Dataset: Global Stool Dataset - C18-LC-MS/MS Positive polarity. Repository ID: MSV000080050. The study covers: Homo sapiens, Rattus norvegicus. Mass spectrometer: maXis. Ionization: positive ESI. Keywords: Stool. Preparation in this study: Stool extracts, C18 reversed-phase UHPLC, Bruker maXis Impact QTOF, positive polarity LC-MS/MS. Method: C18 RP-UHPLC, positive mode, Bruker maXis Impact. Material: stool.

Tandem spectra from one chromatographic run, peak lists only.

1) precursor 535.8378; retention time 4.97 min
moderate [5-25%] at m/z 102.0719 155.1016 175.0998 196.0938 277.1069 413.1895 513.2889 534.2284.
intense [>25%] at m/z 133.0909 144.0824 166.0945 177.1179 180.1087 221.1470.

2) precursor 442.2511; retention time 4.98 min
moderate [5-25%] at m/z 180.1091 318.1619 383.2306.
intense [>25%] at m/z 108.0856 150.0608 150.0963 166.0918 167.1004 168.1080 257.1377 317.1612 364.2152 382.2278 442.2528.

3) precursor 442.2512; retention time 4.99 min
moderate [5-25%] at m/z 152.0752 166.0919 180.1071 318.1652.
intense [>25%] at m/z 108.0852 150.0605 150.0965 167.1000 168.1078 257.1375 317.1609 364.2161 382.2255 442.2497.

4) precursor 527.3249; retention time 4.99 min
moderate [5-25%] at m/z 155.1032 168.1103 188.1048 285.2193.
intense [>25%] at m/z 133.0914 144.0824 157.1392 166.0960 177.1194 180.1076 185.1356 245.1969 284.2070 525.3085.

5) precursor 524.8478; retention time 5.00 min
moderate [5-25%] at m/z 102.0708 144.0828 155.1046 166.0942 168.1047 185.1349 188.1060 303.1814 321.1105.
intense [>25%] at m/z 120.0842 133.0911 177.1169 180.1073 221.1420.

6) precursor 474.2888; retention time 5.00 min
faint [<5%] at m/z 166.0916 347.1975 434.3077.
moderate [5-25%] at m/z 136.0914 168.1065 170.0969 180.1098 182.1345 183.1003 345.1956 346.1970 471.2870 474.2886.
intense [>25%] at m/z 182.0990.

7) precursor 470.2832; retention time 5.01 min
moderate [5-25%] at m/z 110.0759 126.0960 152.0753 156.0827 166.0922 178.0930 180.1084 182.0975 285.1689 344.1849 346.1391 346.1971.
intense [>25%] at m/z 345.1939 470.2840.

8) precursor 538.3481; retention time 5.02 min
faint [<5%] at m/z 111.0776 131.0765.
moderate [5-25%] at m/z 117.0933 124.0855 134.0954 146.0976 155.1041 168.1083 178.1229 180.1080 221.1485.
intense [>25%] at m/z 102.0712 133.0908 177.1189.

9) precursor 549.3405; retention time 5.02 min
moderate [5-25%] at m/z 102.0708 124.0846 134.0932 146.0989 155.1030 166.0949 178.1217 180.1082 188.1088 221.1452 530.3050.
intense [>25%] at m/z 133.0906 144.0818 177.1187.

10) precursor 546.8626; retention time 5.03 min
moderate [5-25%] at m/z 102.0718 124.0850 155.1036 166.0959 175.1031 180.1083 221.1467 241.1163 530.3073 545.3118.
intense [>25%] at m/z 133.0911 144.0818 177.1184 240.1140.

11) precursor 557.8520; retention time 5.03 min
moderate [5-25%] at m/z 124.0870 168.1081 178.1220 188.1104 221.1456 240.1198 251.0858 262.1317 523.2965.
intense [>25%] at m/z 133.0914 144.0816 166.0958 177.1180 180.1077.

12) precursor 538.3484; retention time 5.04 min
moderate [5-25%] at m/z 124.0850 134.0968 138.0952 146.0977 155.1051 159.1112 166.0919 168.1097 178.1167 356.2035.
intense [>25%] at m/z 102.0710 133.0907 177.1181 180.1080.

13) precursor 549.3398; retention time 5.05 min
moderate [5-25%] at m/z 102.0719 124.0859 131.0765 134.0944 146.1009 168.1089 180.1082 188.1119 221.1467 530.2973.
intense [>25%] at m/z 133.0910 144.0829 166.0962 177.1184.

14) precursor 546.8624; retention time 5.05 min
moderate [5-25%] at m/z 102.0715 155.1039 166.0936 221.1437 229.0592 241.1174 254.1218 288.1335 545.3044.
intense [>25%] at m/z 133.0904 144.0818 177.1196 180.1083 240.1138.

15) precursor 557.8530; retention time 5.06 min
moderate [5-25%] at m/z 120.0840 155.0753 229.0577 254.1327 323.1707.
intense [>25%] at m/z 133.0907 144.0818 166.0947 177.1174 180.1096 188.1109 221.1453 543.2861 556.3162.

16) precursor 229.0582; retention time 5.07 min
faint [<5%] at m/z 168.0626 186.0703.
moderate [5-25%] at m/z 127.0592 129.0740 131.0543 139.0591 145.0692 155.0640 158.0740 184.0581 229.0573.
intense [>25%] at m/z 128.0672 157.0707 185.0659.

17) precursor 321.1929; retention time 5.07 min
moderate [5-25%] at m/z 126.0954 134.1013 137.0839 169.1114 194.1247 196.1039 233.1726 261.1678 275.1848.
intense [>25%] at m/z 108.0851 136.0804 150.0969 168.1076 178.0919.

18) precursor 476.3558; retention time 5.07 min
faint [<5%] at m/z 376.2949.
moderate [5-25%] at m/z 112.1168 133.1051 161.1371 168.1070 180.1081 182.0987 185.1378 227.1869 287.2111 360.2671 435.3084.
intense [>25%] at m/z 434.3053 476.3545.

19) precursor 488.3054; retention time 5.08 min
faint [<5%] at m/z 160.0922 179.1043 345.1584 361.1979.
moderate [5-25%] at m/z 110.0757 168.1071 180.1078 184.1137 197.1180 488.3053.
intense [>25%] at m/z 178.1039 196.1149.

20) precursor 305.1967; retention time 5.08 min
moderate [5-25%] at m/z 98.1028 108.0839 120.0826 124.0790 136.0760 152.0759 166.0916 181.1107 194.0855 211.0676 245.1696 284.1575.
intense [>25%] at m/z 138.0970 180.1090.

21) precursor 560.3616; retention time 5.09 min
faint [<5%] at m/z 166.0910.
moderate [5-25%] at m/z 111.0777 131.0752 134.0940 146.0979 155.1044 168.1112 175.0993 180.1093 221.1483.
intense [>25%] at m/z 102.0714 124.0848 133.0908 177.1180.

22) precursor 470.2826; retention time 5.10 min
faint [<5%] at m/z 178.0922 194.0871 272.1595 285.1688 303.1813 347.1975.
moderate [5-25%] at m/z 126.0955 166.0918 180.1084 344.1847 346.1966.
intense [>25%] at m/z 345.1938 470.2823.

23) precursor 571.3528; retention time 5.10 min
moderate [5-25%] at m/z 102.0716 124.0846 131.0746 134.0941 155.1024 166.0957 178.1240 180.1078 188.1105 221.1453 569.3359.
intense [>25%] at m/z 133.0904 144.0815 177.1182.

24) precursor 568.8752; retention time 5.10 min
moderate [5-25%] at m/z 102.0706 124.0865 134.0947 146.0986 155.1045 166.0942 178.1209 180.1086 188.1090 221.1448 567.3240.
intense [>25%] at m/z 133.0903 144.0815 177.1177.

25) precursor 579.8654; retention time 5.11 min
moderate [5-25%] at m/z 102.0720 131.0717 134.0954 210.1182 221.1442 232.1359 331.1888 453.2221.
intense [>25%] at m/z 133.0907 144.0813 166.0958 177.1182 180.1074 188.1056.

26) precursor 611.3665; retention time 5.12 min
faint [<5%] at m/z 289.1642.
moderate [5-25%] at m/z 180.1078 301.1656 329.1605 343.1777 345.1880 470.2745 594.3570 595.3598 611.3666.
intense [>25%] at m/z 344.1851 468.2664 469.2703 593.3556.

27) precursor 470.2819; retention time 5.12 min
faint [<5%] at m/z 109.1058 124.0795 272.1606 285.1690 330.1683 346.1395 347.1973.
moderate [5-25%] at m/z 126.0947 166.0913 180.1086 344.1849 346.1961.
intense [>25%] at m/z 345.1931 470.2817.

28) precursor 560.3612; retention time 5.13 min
moderate [5-25%] at m/z 108.0860 146.0977 192.1097 330.1292.
intense [>25%] at m/z 102.0709 124.0855 133.0901 155.1036 168.1087 177.1182 180.1066 418.1639 557.3257 558.3301.

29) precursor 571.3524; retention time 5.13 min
moderate [5-25%] at m/z 126.0979 166.0943 181.1126 188.0788 194.1216 221.1444 331.1824 527.3000.
intense [>25%] at m/z 133.0917 144.0813 177.1170 180.1073 281.1693 569.3260.

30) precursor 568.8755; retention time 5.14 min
moderate [5-25%] at m/z 155.1032 166.0933 175.1028 262.0666 278.1547 331.1803 567.3188.
intense [>25%] at m/z 102.0696 133.0902 144.0839 177.1176 180.1091 221.1462 527.2999.

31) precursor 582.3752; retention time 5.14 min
faint [<5%] at m/z 117.0959 178.1205.
moderate [5-25%] at m/z 113.0639 131.0751 134.0945 146.0986 155.1042 175.1033 180.1061 221.1468.
intense [>25%] at m/z 102.0717 124.0853 133.0907 177.1179.

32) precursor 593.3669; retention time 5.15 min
moderate [5-25%] at m/z 102.0719 124.0850 131.0740 134.0948 146.0992 155.1039 166.0950 178.1226 188.1088 221.1456 303.1789.
intense [>25%] at m/z 133.0906 144.0818 177.1180.

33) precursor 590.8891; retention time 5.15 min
moderate [5-25%] at m/z 102.0710 124.0850 131.0753 146.0988 155.1043 166.0955 178.1206 180.1076 188.1085 221.1445 589.3322.
intense [>25%] at m/z 133.0904 144.0815 177.1180.

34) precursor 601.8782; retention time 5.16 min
moderate [5-25%] at m/z 124.0848 134.0940 155.1054 175.1026 180.1090 188.1093 199.1268 210.1220 221.1454 298.1208.
intense [>25%] at m/z 133.0903 144.0813 166.0946 177.1180.

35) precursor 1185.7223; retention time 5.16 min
faint [<5%] at m/z 131.0746 134.0922 180.1032 221.1437 223.1601 263.1547 309.1994 337.1703 1165.7426 1181.7626 1182.7764.
moderate [5-25%] at m/z 133.0898 177.1180.
intense [>25%] at m/z 1185.7228.

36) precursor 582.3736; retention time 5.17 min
moderate [5-25%] at m/z 124.0858 131.0756 146.0977 155.1035 166.0918 180.1073 199.1299 295.0845 460.1705 510.2801 541.3200.
intense [>25%] at m/z 102.0712 133.0900 177.1171.

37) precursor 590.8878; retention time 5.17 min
moderate [5-25%] at m/z 124.0836 146.0989 155.1046 166.0938 168.1084 287.1523 469.2414 589.3409.
intense [>25%] at m/z 102.0716 133.0903 144.0811 177.1168 180.1073 221.1437.

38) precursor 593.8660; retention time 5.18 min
moderate [5-25%] at m/z 102.0716 126.0944 188.1066 221.1434 438.2524 469.2513 591.3400.
intense [>25%] at m/z 133.0905 144.0803 166.0947 177.1179 180.1063 303.1772 563.3450.

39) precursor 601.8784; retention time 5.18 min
faint [<5%] at m/z 144.0823 175.1033.
moderate [5-25%] at m/z 111.0762 124.0843 131.0731 134.0933 146.0982 155.1029 168.1100 180.1075 221.1434.
intense [>25%] at m/z 102.0706 133.0901 177.1177.

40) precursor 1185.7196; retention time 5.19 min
faint [<5%] at m/z 167.0450 168.1087 177.1183 289.0997 305.1949 309.1835 470.2878 524.1965 1181.7948.
moderate [5-25%] at m/z 133.0910 180.1062 293.1932 507.1579.
intense [>25%] at m/z 1185.7202.

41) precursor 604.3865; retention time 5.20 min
faint [<5%] at m/z 175.1017.
moderate [5-25%] at m/z 111.0756 117.0953 131.0733 134.0935 146.0974 155.1032 168.1111 180.1079 221.1445.
intense [>25%] at m/z 102.0708 124.0836 133.0899 177.1172.

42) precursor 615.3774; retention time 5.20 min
moderate [5-25%] at m/z 102.0706 117.0940 124.0839 134.0932 146.0979 155.1034 166.0947 175.1013 178.1197 188.1082 221.1447.
intense [>25%] at m/z 133.0898 144.0814 177.1170.

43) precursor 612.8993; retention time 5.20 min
moderate [5-25%] at m/z 102.0714 124.0843 134.0934 146.0982 155.1031 166.0936 188.1083 221.1440 468.2617 593.3492 611.3486.
intense [>25%] at m/z 133.0900 144.0806 177.1169.

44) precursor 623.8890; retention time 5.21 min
moderate [5-25%] at m/z 102.0716 155.1027 180.1057 188.1085 210.1236 221.1460 339.1418 466.2487 467.2543.
intense [>25%] at m/z 133.0897 144.0815 166.0939 177.1172 622.0475.

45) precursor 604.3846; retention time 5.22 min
moderate [5-25%] at m/z 113.0627 117.0952 124.0846 126.0916 134.0920 146.0979 155.1019 168.1084 180.1054 221.1422 481.2828.
intense [>25%] at m/z 102.0705 133.0898 177.1159.

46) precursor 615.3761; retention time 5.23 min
moderate [5-25%] at m/z 102.0706 134.0928 146.0988 168.1095 178.1205 180.1059 188.1071 221.1432 569.3348 613.3572.
intense [>25%] at m/z 133.0896 144.0805 166.0929 177.1164.

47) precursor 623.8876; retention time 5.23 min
moderate [5-25%] at m/z 111.0757 146.0969 166.0918 175.0999 180.1079 199.1304 221.1436 591.3364 622.0465.
intense [>25%] at m/z 102.0707 124.0838 133.0896 155.1027 177.1165.

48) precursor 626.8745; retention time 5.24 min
moderate [5-25%] at m/z 131.0729 134.0927 146.0970 155.1029 168.1093 175.1008 180.1060 221.1427 377.1787 626.8691.
intense [>25%] at m/z 102.0706 124.0840 133.0897 177.1168.

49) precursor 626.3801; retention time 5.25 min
faint [<5%] at m/z 111.0724 117.0909.
moderate [5-25%] at m/z 134.0886 146.0923 155.0987 168.1063 175.0948 180.1014 221.1373 377.1702.
intense [>25%] at m/z 102.0678 124.0805 133.0857 177.1113.

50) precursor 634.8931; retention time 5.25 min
moderate [5-25%] at m/z 102.0674 124.0802 134.0891 146.0931 155.0976 166.0888 188.1022 221.1370 343.1286 511.2254.
intense [>25%] at m/z 133.0856 144.0765 177.1115 510.2236.

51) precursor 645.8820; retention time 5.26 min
moderate [5-25%] at m/z 102.0667 124.0808 134.0889 178.1124 188.1023 210.1141 265.1650 377.1679 502.2529.
intense [>25%] at m/z 133.0854 144.0766 166.0891 177.1116 221.1371.

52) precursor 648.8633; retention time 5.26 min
faint [<5%] at m/z 180.0994 210.1153 221.1359 502.2508 645.3527 646.3643 646.8626.
moderate [5-25%] at m/z 133.0850 144.0758 166.0885 177.1111 188.1033 645.8537.
intense [>25%] at m/z 648.8638.

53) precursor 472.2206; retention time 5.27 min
faint [<5%] at m/z 124.0692 304.1575 348.1447.
moderate [5-25%] at m/z 168.0568 181.0952 303.1548 347.1428.
intense [>25%] at m/z 180.0931.

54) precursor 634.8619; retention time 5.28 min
moderate [5-25%] at m/z 102.0617 124.0755 144.0691 155.0914 166.0803 180.0920 221.1267 344.1537 633.3103.
intense [>25%] at m/z 133.0787 177.1022 343.1120 510.1984 511.2009.

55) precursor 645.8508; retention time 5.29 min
faint [<5%] at m/z 111.0662 134.0820.
moderate [5-25%] at m/z 131.0638 144.0705 146.0857 155.0907 175.0876 221.1265 377.1495 502.2275.
intense [>25%] at m/z 102.0626 124.0741 133.0790 177.1025.

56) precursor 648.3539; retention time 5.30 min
faint [<5%] at m/z 111.0653 117.0837 131.0613 180.0895.
moderate [5-25%] at m/z 124.0728 134.0811 146.0841 155.0890 175.0852 199.1121 221.1238.
intense [>25%] at m/z 102.0616 133.0775 177.1007.

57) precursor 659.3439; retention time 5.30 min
moderate [5-25%] at m/z 102.0616 124.0729 134.0813 146.0842 155.0879 175.0842 178.1033 188.0904 221.1242 265.1478.
intense [>25%] at m/z 133.0776 144.0677 166.0793 177.1007.

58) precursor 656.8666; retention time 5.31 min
moderate [5-25%] at m/z 102.0619 124.0729 134.0805 146.0836 155.0890 166.0788 175.0842 188.0905 199.1124 221.1245 655.3083.
intense [>25%] at m/z 133.0777 144.0675 177.1010.

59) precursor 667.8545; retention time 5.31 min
moderate [5-25%] at m/z 124.0730 134.0798 155.0901 178.1053 180.0903 210.1036 221.1236 232.1155 265.1458.
intense [>25%] at m/z 133.0777 144.0675 166.0787 177.1004 188.0906.

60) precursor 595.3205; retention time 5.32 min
faint [<5%] at m/z 126.0845 180.0921.
moderate [5-25%] at m/z 166.0773 343.1476 346.1656 468.2245 469.2303 472.2457 593.3041.
intense [>25%] at m/z 344.1553 345.1639 470.2432 471.2443 595.3206.

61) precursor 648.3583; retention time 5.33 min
moderate [5-25%] at m/z 111.0661 131.0640 134.0825 146.0865 155.0883 180.0916 199.1150 221.1245 377.1476 502.2306.
intense [>25%] at m/z 102.0621 124.0736 133.0791 177.1022.

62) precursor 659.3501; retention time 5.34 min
moderate [5-25%] at m/z 102.0618 155.0871 178.1064 188.0927 199.1153 210.1022 657.3361.
intense [>25%] at m/z 124.0738 133.0789 144.0684 166.0798 177.1020 180.0910 221.1249.

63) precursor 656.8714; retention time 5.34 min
moderate [5-25%] at m/z 102.0620 134.0827 155.0913 166.0802 178.1072 188.0924 221.1267 347.1411 655.3198.
intense [>25%] at m/z 133.0780 144.0690 177.1020 180.0915 498.2336.

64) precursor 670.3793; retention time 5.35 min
faint [<5%] at m/z 115.0708 199.1159.
moderate [5-25%] at m/z 117.0850 131.0647 134.0841 146.0871 168.0996 175.0897 221.1271.
intense [>25%] at m/z 102.0634 124.0748 133.0805 155.0919 177.1048.

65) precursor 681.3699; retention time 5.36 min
moderate [5-25%] at m/z 102.0639 124.0760 134.0844 146.0873 155.0923 178.1073 188.0949 210.1048 221.1288 265.1540.
intense [>25%] at m/z 133.0804 144.0711 166.0829 177.1041.

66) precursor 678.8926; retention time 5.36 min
moderate [5-25%] at m/z 102.0635 124.0749 134.0830 146.0869 155.0913 166.0830 175.0888 180.0933 188.0943 199.1138 221.1280.
intense [>25%] at m/z 133.0801 144.0707 177.1043.

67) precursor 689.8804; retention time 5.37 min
moderate [5-25%] at m/z 102.0638 131.0641 134.0822 146.0878 155.0919 199.1203 210.1060 265.1533.
intense [>25%] at m/z 133.0801 144.0710 166.0826 177.1040 188.0945 221.1294.

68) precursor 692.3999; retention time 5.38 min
moderate [5-25%] at m/z 117.0884 131.0667 134.0857 146.0897 168.1030 175.0918 178.1107 199.1187 221.1333.
intense [>25%] at m/z 102.0653 124.0775 133.0825 155.0953 177.1074.

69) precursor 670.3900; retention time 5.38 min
moderate [5-25%] at m/z 115.0739 131.0673 134.0865 146.0893 155.0935 164.0963 175.0900 180.0959 199.1230 221.1338.
intense [>25%] at m/z 102.0655 124.0779 133.0822 177.1065.

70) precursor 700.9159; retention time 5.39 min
moderate [5-25%] at m/z 102.0654 124.0777 131.0672 134.0858 146.0902 155.0949 166.0854 175.0922 188.0978 199.1195 221.1321.
intense [>25%] at m/z 133.0827 144.0730 177.1077.

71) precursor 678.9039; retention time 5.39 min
moderate [5-25%] at m/z 102.0655 124.0769 146.0905 155.0943 166.0846 175.0925 180.0972 188.0961 265.1588 677.3470.
intense [>25%] at m/z 133.0822 144.0728 177.1071 221.1319.

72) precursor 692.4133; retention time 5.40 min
faint [<5%] at m/z 117.0904 178.1133.
moderate [5-25%] at m/z 131.0685 134.0884 146.0916 155.0971 168.1046 175.0944 199.1233 221.1355.
intense [>25%] at m/z 102.0668 124.0795 133.0846 177.1099.

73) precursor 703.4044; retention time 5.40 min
moderate [5-25%] at m/z 102.0666 124.0789 131.0680 134.0881 155.0961 175.0939 178.1140 188.1006 210.1134 221.1354.
intense [>25%] at m/z 133.0846 144.0749 166.0879 177.1104.

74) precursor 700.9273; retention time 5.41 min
moderate [5-25%] at m/z 102.0667 124.0786 131.0692 134.0867 146.0915 155.0970 166.0878 175.0948 188.1004 699.3677.
intense [>25%] at m/z 133.0845 144.0753 177.1099 221.1357.

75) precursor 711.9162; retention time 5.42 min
moderate [5-25%] at m/z 102.0666 124.0797 134.0872 144.0749 146.0923 155.0970 166.0878 168.1055 175.0931 188.1008 199.1233 221.1356.
intense [>25%] at m/z 133.0844 177.1109.

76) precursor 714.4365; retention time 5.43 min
moderate [5-25%] at m/z 117.0916 131.0703 134.0897 146.0943 168.1065 175.0965 178.1172 199.1256 221.1401.
intense [>25%] at m/z 102.0685 124.0817 133.0869 155.0996 177.1129.

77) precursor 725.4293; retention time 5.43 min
moderate [5-25%] at m/z 102.0686 124.0808 134.0898 146.0934 155.0992 175.0967 178.1160 188.1038 210.1163 221.1396.
intense [>25%] at m/z 133.0868 144.0773 166.0904 177.1127.

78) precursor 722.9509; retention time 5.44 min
moderate [5-25%] at m/z 102.0690 124.0812 131.0711 146.0951 155.0991 166.0904 175.0972 188.1042 199.1254 265.1654.
intense [>25%] at m/z 133.0867 144.0772 177.1125 221.1398.

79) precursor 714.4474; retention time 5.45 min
faint [<5%] at m/z 117.0941.
moderate [5-25%] at m/z 131.0736 134.0913 144.0792 146.0960 155.1023 168.1083 175.0991 199.1281 221.1429.
intense [>25%] at m/z 102.0700 124.0833 133.0888 177.1158.

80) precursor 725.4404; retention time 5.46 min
moderate [5-25%] at m/z 102.0697 124.0816 131.0726 134.0918 155.1026 175.0989 178.1183 188.1066 210.1210.
intense [>25%] at m/z 133.0883 144.0794 166.0928 177.1154 221.1432.

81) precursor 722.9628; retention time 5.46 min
moderate [5-25%] at m/z 102.0698 124.0837 134.0917 146.0952 155.1013 166.0928 178.1189 180.1038 188.1060 221.1425 721.4118.
intense [>25%] at m/z 133.0887 144.0796 177.1158.

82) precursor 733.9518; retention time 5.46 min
moderate [5-25%] at m/z 102.0699 124.0826 131.0725 144.0792 146.0959 166.0929 168.1090 175.0996 188.1070 199.1282 221.1425.
intense [>25%] at m/z 133.0886 155.1017 177.1156.

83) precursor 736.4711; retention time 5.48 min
faint [<5%] at m/z 117.0946 178.1214.
moderate [5-25%] at m/z 131.0746 134.0948 146.0979 168.1107 175.1020 199.1313 221.1454.
intense [>25%] at m/z 102.0712 124.0849 133.0906 155.1039 177.1177.

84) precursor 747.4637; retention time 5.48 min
moderate [5-25%] at m/z 102.0715 124.0848 131.0739 134.0950 155.1045 175.1022 178.1210 188.1089 210.1223.
intense [>25%] at m/z 133.0903 144.0814 166.0950 177.1182 221.1454.

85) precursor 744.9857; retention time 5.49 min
moderate [5-25%] at m/z 102.0705 124.0844 134.0935 146.0985 155.1041 166.0957 175.1024 188.1082 265.1719 743.4297.
intense [>25%] at m/z 133.0902 144.0813 177.1174 221.1454.

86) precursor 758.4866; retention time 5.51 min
moderate [5-25%] at m/z 124.0871 131.0756 134.0961 144.0829 146.1000 168.1128 175.1048 178.1239 199.1336 221.1487.
intense [>25%] at m/z 102.0727 133.0925 155.1062 177.1203.

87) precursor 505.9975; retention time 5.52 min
faint [<5%] at m/z 117.0971 131.0762 175.1033 180.1101 221.1485.
moderate [5-25%] at m/z 111.0782 134.0953 146.1007 155.1061 178.1230.
intense [>25%] at m/z 102.0730 124.0864 133.0923 177.1204.

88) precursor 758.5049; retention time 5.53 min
moderate [5-25%] at m/z 102.0741 117.0994 124.0886 131.0788 134.0966 146.1032 155.1083 175.1061 178.1254 180.1124 188.1172 221.1521.
intense [>25%] at m/z 133.0943 177.1228.

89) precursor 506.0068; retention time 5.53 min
faint [<5%] at m/z 115.0823 144.0875.
moderate [5-25%] at m/z 111.0802 117.0988 131.0794 134.0974 146.1037 155.1076 180.1135 221.1512.
intense [>25%] at m/z 102.0747 124.0887 133.0943 177.1222.

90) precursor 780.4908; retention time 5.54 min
moderate [5-25%] at m/z 102.0739 124.0882 134.0971 144.0857 146.1019 155.1077 166.1006 188.1149 221.1523 777.4812 777.9840.
intense [>25%] at m/z 133.0942 177.1228 780.4922.

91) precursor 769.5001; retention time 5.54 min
moderate [5-25%] at m/z 124.0870 134.0980 155.1085 175.1067 178.1275 180.1118 188.1140 210.1278 265.1793.
intense [>25%] at m/z 133.0943 144.0850 166.0987 177.1231 221.1503.
